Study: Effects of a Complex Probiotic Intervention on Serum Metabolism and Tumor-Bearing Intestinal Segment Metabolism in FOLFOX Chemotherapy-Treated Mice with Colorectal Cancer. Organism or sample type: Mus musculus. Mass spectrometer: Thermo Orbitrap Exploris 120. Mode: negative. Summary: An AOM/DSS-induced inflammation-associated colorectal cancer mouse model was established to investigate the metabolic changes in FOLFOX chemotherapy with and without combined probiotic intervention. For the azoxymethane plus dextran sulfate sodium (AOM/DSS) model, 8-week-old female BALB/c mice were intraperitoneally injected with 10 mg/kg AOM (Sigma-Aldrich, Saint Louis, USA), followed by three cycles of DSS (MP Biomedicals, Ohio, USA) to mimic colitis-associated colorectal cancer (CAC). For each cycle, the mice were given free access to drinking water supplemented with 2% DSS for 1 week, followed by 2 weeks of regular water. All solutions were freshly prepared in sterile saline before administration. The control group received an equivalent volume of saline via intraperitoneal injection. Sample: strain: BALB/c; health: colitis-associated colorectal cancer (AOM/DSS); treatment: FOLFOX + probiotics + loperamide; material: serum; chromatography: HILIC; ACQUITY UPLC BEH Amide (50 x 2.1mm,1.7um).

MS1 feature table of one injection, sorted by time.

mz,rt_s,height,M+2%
251.078,145,6.4e4,-
160.061,145,2.8e4,-
285.093,146,1.8e5,-
982.526,146,1.0e5,-
258.074,146,6.8e4,-
222.098,146,5.2e4,-
525.033,146,5.0e4,-
273.090,146,4.9e4,-
175.097,146,3.5e4,-
262.012,146,2.4e4,-
141.016,147,1.7e6,-
384.184,147,7.1e5,-
643.287,147,4.1e5,-
236.078,147,9.0e4,-
136.863,147,6.2e4,-
299.074,147,3.1e4,-
192.052,147,3.0e4,-
367.104,147,2.2e4,-
130.051,147,4.9e5,-
253.092,147,2.4e5,-
704.264,147,1.7e5,-
193.071,147,1.4e5,-
147.066,147,3.7e4,-
244.896,147,3.4e4,-
599.319,148,3.0e5,-
202.108,148,6.8e4,-
166.036,148,6.0e4,-
217.877,148,4.1e4,-
251.014,148,2.8e4,-
261.007,149,1.0e5,-
447.092,149,5.9e4,-
515.240,149,3.6e4,-
192.958,149,2.4e4,-
595.288,150,1.1e6,-
382.168,150,4.6e4,-
103.035,151,1.2e6,-
647.318,151,1.1e5,-
360.184,151,2.5e5,-
544.267,151,5.1e4,-
359.150,151,4.0e4,-
237.097,151,3.9e4,-
358.168,152,2.0e6,3
98.024,152,1.8e6,-
341.083,152,8.9e5,-
701.290,152,6.5e5,-
109.040,152,6.3e5,-
704.264,152,4.7e5,-
717.263,152,4.0e5,-
254.014,152,3.9e5,-
204.030,152,3.6e5,-
112.985,152,3.6e5,-
106.041,152,3.0e5,-
123.902,152,2.7e5,-
395.099,152,2.6e5,-
73.029,152,2.3e5,-
132.867,152,2.2e5,-
720.238,152,2.2e5,-
139.026,152,2.0e5,-
165.005,152,1.8e5,-
314.064,152,1.7e5,-
160.040,152,1.6e5,-
267.993,152,1.6e5,-
194.905,152,1.6e5,-
125.900,152,1.4e5,-
140.010,152,1.4e5,-
96.020,152,1.4e5,-
134.865,152,1.4e5,-
212.023,152,1.3e5,-
327.217,152,1.3e5,-
95.025,152,1.1e5,-
184.012,152,1.1e5,-
145.014,152,9.7e4,-
229.065,152,8.7e4,-
394.102,152,7.5e4,-
253.144,152,7.3e4,-
300.951,152,6.8e4,-
260.077,152,5.8e4,-
200.042,152,5.7e4,-
274.104,152,5.5e4,-
169.834,152,5.5e4,-
316.061,152,5.2e4,-
389.020,152,4.9e4,-
170.833,152,4.8e4,-
97.004,152,4.7e4,-
299.185,152,4.5e4,-
356.170,152,4.5e4,-
308.077,152,4.5e4,-
469.099,152,4.4e4,-
266.041,152,4.3e4,-
157.036,152,3.9e4,-
267.025,152,3.5e4,-
158.939,152,3.5e4,-
82.954,152,3.5e4,-
283.967,152,3.4e4,-
277.103,152,3.3e4,-
127.026,152,3.0e4,-
148.040,152,3.0e4,-
239.128,152,2.6e4,-
219.007,152,2.6e4,-
260.088,152,2.5e4,-
